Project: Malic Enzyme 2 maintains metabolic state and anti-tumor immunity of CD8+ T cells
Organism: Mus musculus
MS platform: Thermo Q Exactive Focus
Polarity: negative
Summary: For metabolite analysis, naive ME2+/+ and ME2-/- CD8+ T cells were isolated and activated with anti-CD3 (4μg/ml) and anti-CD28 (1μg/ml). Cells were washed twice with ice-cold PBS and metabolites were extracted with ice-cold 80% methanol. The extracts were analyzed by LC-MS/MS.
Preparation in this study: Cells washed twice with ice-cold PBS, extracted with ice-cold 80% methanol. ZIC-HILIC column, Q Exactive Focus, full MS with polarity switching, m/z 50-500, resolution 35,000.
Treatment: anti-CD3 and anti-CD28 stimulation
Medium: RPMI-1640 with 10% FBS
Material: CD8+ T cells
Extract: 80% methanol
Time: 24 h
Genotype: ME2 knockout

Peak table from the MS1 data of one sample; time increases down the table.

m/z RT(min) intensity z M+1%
196.995 3.11 5.2e5 - -
201.021 3.11 3.4e5 - -
375.032 3.11 1.4e5 - -
99.007 3.13 6.0e5 - -
176.984 3.14 8.2e5 - -
154.948 3.14 3.6e5 - -
292.923 3.14 1.8e5 - -
252.931 3.14 1.5e5 - -
108.996 3.16 5.9e5 - -
142.021 3.16 4.4e5 - -
530.111 3.17 1.4e6 1 23
454.112 3.17 1.2e6 1 20
264.552 3.17 2.4e5 - -
376.135 3.17 2.1e5 - -
552.093 3.17 1.6e5 - -
174.993 3.20 4.6e5 - -
201.026 3.20 3.6e5 - -
162.960 3.20 2.9e5 - -
228.932 3.20 2.9e5 - -
204.971 3.20 2.5e5 - -
188.940 3.20 1.7e5 - -
313.910 3.20 1.7e5 - -
198.966 3.20 1.6e5 - -
247.938 3.20 1.5e5 - -
156.991 3.22 2.9e5 - -
254.962 3.22 1.8e5 - -
189.009 3.22 1.8e5 - -
181.010 3.22 1.7e5 - -
246.982 3.22 1.5e5 - -
101.025 3.22 1.4e5 - -
127.002 3.23 3.5e5 - -
207.946 3.23 1.9e5 - -
106.041 3.25 1.0e6 - -
265.904 3.30 1.5e5 - -
89.025 3.31 1.3e6 - -
180.927 3.33 1.5e5 - -
106.041 3.34 1.4e6 - -
132.057 3.34 1.6e5 - -
283.871 3.34 1.4e5 - -
198.893 3.36 1.7e5 - -
152.940 3.36 1.3e5 - -
176.976 3.39 1.4e5 - -
73.030 3.40 1.3e6 - -
116.973 3.42 3.4e5 - -
130.993 3.42 1.9e5 - -
225.927 3.43 4.4e5 - -
295.820 3.43 2.8e5 - -
106.041 3.45 6.6e5 - -
156.964 3.45 6.4e5 - -
293.823 3.45 2.1e5 - -
297.818 3.45 1.6e5 - -
119.947 3.47 1.6e6 - -
121.944 3.47 5.8e5 - -
391.286 3.47 4.1e5 1 25
308.116 3.47 2.8e5 - -
165.895 3.47 1.3e5 - -
448.308 3.48 4.8e5 1 29
343.090 3.48 1.8e5 - -
134.895 3.50 8.4e5 - -
192.067 3.50 7.9e5 1 14
96.970 3.50 3.6e5 - -
228.161 3.50 3.4e5 - -
176.039 3.50 3.2e5 - -
136.892 3.50 2.8e5 - -
212.840 3.50 2.1e5 - -
179.038 3.50 1.9e5 - -
279.081 3.50 1.7e5 - -
197.032 3.50 1.6e5 - -
171.889 3.50 1.6e5 - -
98.967 3.50 1.5e5 - -
192.959 3.50 1.4e5 - -
268.801 3.51 1.1e6 - -
270.799 3.51 7.3e5 - -
182.930 3.51 7.0e5 1 15
266.804 3.51 6.9e5 - -
210.843 3.51 4.2e5 - -
152.884 3.51 3.9e5 - -
178.051 3.51 3.1e5 - -
272.796 3.51 2.6e5 - -
284.775 3.51 2.6e5 - -
326.760 3.51 2.5e5 - -
328.757 3.51 2.2e5 - -
170.997 3.51 2.1e5 - -
276.978 3.51 2.1e5 - -
286.773 3.51 1.9e5 - -
282.778 3.51 1.6e5 - -
444.675 3.51 1.6e5 - -
108.979 3.51 1.6e5 - -
252.037 3.51 1.5e5 - -
118.970 3.51 1.4e5 - -
502.634 3.51 1.4e5 - -
442.678 3.51 1.4e5 - -
158.061 3.53 7.9e5 1 13
150.887 3.53 3.4e5 - -
208.846 3.53 3.1e5 - -
146.867 3.53 1.9e5 - -
250.982 3.53 1.8e5 - -
173.005 3.53 1.6e5 - -
276.932 3.53 1.5e5 - -
330.920 3.53 1.5e5 1 27
144.870 3.54 2.0e5 - -
208.935 3.56 1.7e5 - -
119.017 3.57 8.5e5 - -
106.041 3.57 7.3e5 - -
140.976 3.57 2.3e5 - -
70.946 3.59 2.8e5 - -
73.030 3.70 1.0e6 - -
141.924 3.70 4.5e5 - -
279.915 3.71 2.5e5 - -
840.578 3.71 1.4e5 1 53
106.041 3.81 9.6e5 - -
91.030 3.81 1.5e5 - -
248.080 4.16 4.2e5 - -
339.201 4.21 2.9e5 - -
325.185 4.25 4.0e5 - -
746.515 4.27 1.9e5 - -
311.169 4.28 3.4e5 - -
722.515 4.37 2.8e5 1 52
762.510 4.37 1.9e5 1 51
790.541 4.39 1.6e5 1 54
764.525 4.40 2.6e5 - -
738.509 4.45 2.7e5 1 47
179.989 4.50 3.0e5 - -
765.529 4.50 1.4e5 - -
920.597 4.51 1.5e5 1 55
106.041 4.54 1.3e6 - -
83.025 4.54 7.5e5 - -
892.565 4.54 3.0e5 1 60
818.550 4.57 2.9e5 - -
126.905 4.60 4.3e5 - -
866.551 4.63 2.8e5 1 58
868.566 4.66 5.0e5 1 54
844.545 4.66 3.4e5 1 54
892.609 4.66 2.4e5 1 57
894.625 4.68 1.3e5 - -
870.581 4.69 2.7e5 1 49
842.549 4.72 1.6e6 1 50
866.593 4.72 7.4e5 1 54
840.534 4.72 6.8e5 1 47
864.578 4.72 2.9e5 1 51
828.570 4.72 2.8e5 1 43
868.609 4.74 6.6e5 1 50
814.518 4.74 2.7e5 1 54
792.557 4.74 2.1e5 1 46
844.566 4.75 1.2e6 1 51
767.544 4.75 2.6e5 - -
826.598 4.75 1.5e5 1 48
794.572 4.75 1.4e5 - -
874.492 4.75 1.3e5 - -
847.563 4.77 2.5e5 - -
840.577 4.79 1.7e6 1 52
695.654 4.79 1.5e5 - -
90.726 4.79 1.5e5 - -
766.541 4.80 5.5e5 - -
802.554 4.82 2.7e5 1 48
842.591 4.88 5.0e5 1 41
821.570 4.88 2.3e5 - -
818.549 4.89 1.0e6 1 51
844.607 4.89 2.2e5 - -
788.502 4.89 2.1e5 - -
822.560 4.89 1.5e5 1 56
768.555 4.89 1.3e5 - -
838.250 4.91 1.4e5 2 100
790.518 4.92 1.9e5 1 52
820.565 4.94 4.7e5 - -
816.577 4.95 5.4e5 1 55
153.982 4.95 1.5e5 - -
792.533 4.97 1.6e6 1 47
794.549 4.97 1.2e6 - -
742.541 4.97 2.2e5 1 42
797.549 4.97 2.1e5 - -
744.557 4.97 1.7e5 - -
818.593 4.98 5.3e5 - -
106.041 5.00 7.0e5 - -
795.553 5.01 5.9e5 - -
796.545 5.01 4.3e5 - -
790.562 5.01 3.8e5 1 52
780.533 5.01 1.4e5 1 48
766.518 5.03 1.1e6 1 46
819.596 5.03 2.6e5 - -
764.502 5.03 1.9e5 - -
865.008 5.03 1.4e5 - -
716.525 5.08 1.7e5 1 49
111.020 5.12 1.7e5 - -
738.486 5.15 1.5e5 - -
850.261 5.15 1.5e5 - -
740.502 5.17 3.7e5 1 51
768.534 5.18 2.0e5 - -
106.041 5.24 5.7e5 - -
834.513 5.26 1.5e5 - -
894.006 5.26 1.4e5 - -
851.259 5.40 1.6e5 - -
106.041 5.47 8.7e5 - -
905.261 5.50 1.6e5 - -
276.800 5.55 1.6e5 - -
697.650 5.56 1.8e5 - -
499.978 5.56 1.6e5 - -
276.480 5.59 1.7e5 - -
804.004 5.61 2.1e5 - -
837.675 5.61 1.8e5 - -
840.325 5.61 1.6e5 - -
838.342 5.61 1.4e5 - -
893.251 5.61 1.4e5 - -
892.254 5.61 1.4e5 - -
837.256 5.62 1.6e5 - -
598.975 5.62 1.4e5 - -
519.988 5.64 2.3e5 - -
588.662 5.69 3.3e5 - -
217.043 5.70 1.8e6 1 14
870.680 5.73 2.4e5 - -
836.345 5.73 1.3e5 - -
639.668 5.75 1.6e5 - -
803.338 5.76 2.5e5 - -
642.997 5.76 1.8e5 - -
852.756 5.76 1.6e5 - -
820.340 5.76 1.5e5 - -
878.260 5.81 3.2e5 - -
426.989 5.84 4.9e5 - -
106.041 5.85 8.9e5 - -
731.336 5.85 3.2e5 - -
865.509 5.85 1.7e5 - -
879.502 5.85 1.5e5 - -
979.350 5.90 2.1e5 - -
443.326 5.90 1.8e5 - -
661.330 5.90 1.5e5 - -
499.312 5.90 1.5e5 - -
893.253 5.91 1.5e5 - -
486.496 5.93 1.4e5 - -
785.504 5.93 1.3e5 - -
891.257 5.94 2.0e5 - -
787.667 5.99 1.7e5 - -
519.322 5.99 1.5e5 - -
643.662 6.00 2.0e5 - -
433.493 6.00 1.4e5 - -
880.257 6.02 1.9e5 - -
106.041 6.04 1.3e6 - -
802.007 6.04 3.1e5 - -
892.753 6.04 1.3e5 - -
729.338 6.05 3.1e5 - -
978.685 6.05 1.4e5 - -
890.512 6.07 4.1e5 - -
622.666 6.08 1.8e5 - -
863.511 6.10 1.7e5 - -
835.013 6.11 3.0e5 - -
870.015 6.13 1.5e5 - -
691.341 6.13 1.3e5 - -
106.041 6.14 1.6e6 - -
83.025 6.14 9.2e5 - -
515.994 6.17 7.7e5 - -
838.330 6.17 1.4e5 - -
466.984 6.19 3.1e5 - -
659.999 6.19 2.3e5 - -
871.346 6.20 2.8e5 - -
542.495 6.20 2.3e5 - -
675.669 6.22 2.7e5 - -
595.499 6.22 2.3e5 - -
875.264 6.22 1.6e5 - -
695.653 6.22 1.5e5 - -
879.001 6.23 1.5e5 - -
594.500 6.23 1.4e5 - -
87.009 6.25 1.5e6 - -
732.001 6.25 3.8e5 - -
678.332 6.25 2.6e5 - -
502.320 6.25 1.5e5 - -
836.676 6.26 6.7e5 - -
550.664 6.26 2.9e5 - -
380.490 6.26 2.2e5 - -
839.659 6.26 1.6e5 - -
917.513 6.26 1.5e5 - -
927.678 6.26 1.3e5 - -
840.005 6.28 7.6e5 - -
879.501 6.29 1.6e5 - -
834.513 6.29 1.5e5 - -
106.041 6.31 2.2e6 - -
83.025 6.31 9.5e5 - -
928.343 6.32 1.4e5 - -
838.342 6.34 1.4e5 - -
902.764 6.34 1.3e5 - -
697.331 6.39 4.7e5 - -
879.258 6.39 2.8e5 2 87
544.492 6.39 2.2e5 - -
891.756 6.39 1.7e5 - -
146.967 6.39 1.7e5 - -
599.493 6.39 1.4e5 - -
838.008 6.40 1.4e6 - -
409.987 6.40 8.8e5 - -
126.905 6.40 8.5e5 - -
499.657 6.40 7.5e5 - -
383.485 6.40 5.3e5 - -
768.668 6.40 2.7e5 - -
980.681 6.40 1.9e5 - -
770.000 6.40 1.6e5 - -
608.327 6.40 1.6e5 - -
697.997 6.42 4.1e5 - -
842.002 6.42 2.8e5 - -
839.748 6.42 2.0e5 - -
407.990 6.43 5.8e5 - -
479.327 6.43 2.0e5 - -
863.511 6.43 1.9e5 2 102
804.669 6.43 1.5e5 - -
430.317 6.43 1.3e5 - -
106.041 6.45 1.7e6 - -
83.025 6.45 1.1e6 - -
677.666 6.45 3.0e5 - -
981.347 6.45 1.8e5 - -
892.751 6.45 1.6e5 - -
166.018 6.45 1.4e5 - -
839.506 6.46 4.5e5 - -
676.335 6.46 2.8e5 - -
841.004 6.46 2.4e5 - -
876.262 6.46 2.3e5 - -
890.759 6.46 1.6e5 - -
413.981 6.46 1.5e5 - -
622.000 6.48 2.2e5 - -
749.669 6.48 1.9e5 - -
888.515 6.48 1.8e5 - -
695.669 6.48 1.7e5 - -
299.986 6.49 5.1e5 - -
692.671 6.49 4.1e5 - -
587.996 6.49 3.2e5 - -
874.675 6.49 3.1e5 - -
518.311 6.49 1.7e5 - -
870.015 6.49 1.4e5 - -
893.253 6.49 1.4e5 - -
905.260 6.51 2.3e5 - -
426.323 6.52 3.4e5 - -
840.671 6.52 3.4e5 - -
587.331 6.52 3.3e5 - -
787.002 6.52 3.0e5 - -
748.338 6.52 2.5e5 - -
889.014 6.52 2.2e5 - -
903.263 6.52 1.9e5 2 100
819.008 6.52 1.7e5 - -
849.761 6.52 1.6e5 - -
821.005 6.52 1.5e5 - -
767.337 6.54 4.7e5 - -
891.510 6.54 4.0e5 - -
434.491 6.54 2.9e5 - -
836.259 6.54 1.6e5 2 138
802.672 6.55 3.6e5 - -
606.995 6.55 2.9e5 - -
443.325 6.55 1.6e5 - -
501.975 6.55 1.5e5 - -
873.343 6.57 4.3e5 - -
501.654 6.57 2.7e5 - -
385.482 6.57 2.6e5 - -
749.003 6.57 2.4e5 - -
492.488 6.58 3.3e5 - -
623.332 6.58 2.0e5 - -
519.322 6.58 1.7e5 - -
783.506 6.58 1.4e5 - -
567.998 6.58 1.4e5 - -
359.979 6.58 1.4e5 - -
356.984 6.60 1.2e6 - -
355.985 6.60 1.1e6 - -
464.987 6.60 7.8e5 - -
696.666 6.60 6.5e5 1 16
490.491 6.60 6.3e5 - -
766.005 6.60 5.7e5 - -
834.014 6.60 2.8e5 - -
840.505 6.60 2.6e5 - -
658.667 6.60 2.4e5 - -
352.989 6.60 2.0e5 - -
607.661 6.60 2.0e5 - -
864.509 6.60 1.9e5 2 114
837.675 6.60 1.9e5 - -
392.319 6.60 1.3e5 - -
695.334 6.61 9.3e5 - -
624.996 6.61 1.7e5 - -
877.760 6.63 3.4e5 - -
481.989 6.63 2.9e5 - -
800.675 6.63 2.7e5 - -
781.010 6.63 2.5e5 - -
763.343 6.63 2.1e5 - -
866.007 6.63 1.9e5 - -
750.334 6.63 1.8e5 - -
838.341 6.63 1.7e5 - -
275.481 6.63 1.6e5 - -
978.684 6.63 1.3e5 - -
329.483 6.64 1.3e6 - -
785.004 6.64 7.1e5 1 26
835.345 6.64 4.7e5 - -
353.988 6.64 4.2e5 - -
553.992 6.64 3.4e5 - -
904.262 6.64 2.1e5 - -
852.257 6.64 1.9e5 - -
704.501 6.64 1.6e5 - -
89.970 6.66 1.7e6 - -
144.970 6.66 1.3e6 - -
248.980 6.66 9.2e5 - -
250.977 6.66 6.2e5 - -
783.673 6.66 6.0e5 - -
436.489 6.66 4.7e5 - -
640.334 6.66 2.5e5 - -
425.657 6.66 2.2e5 - -
819.674 6.66 1.7e5 - -
279.922 6.66 1.5e5 - -
386.480 6.66 1.4e5 - -
693.337 6.67 6.6e5 - -
834.679 6.67 3.3e5 - -
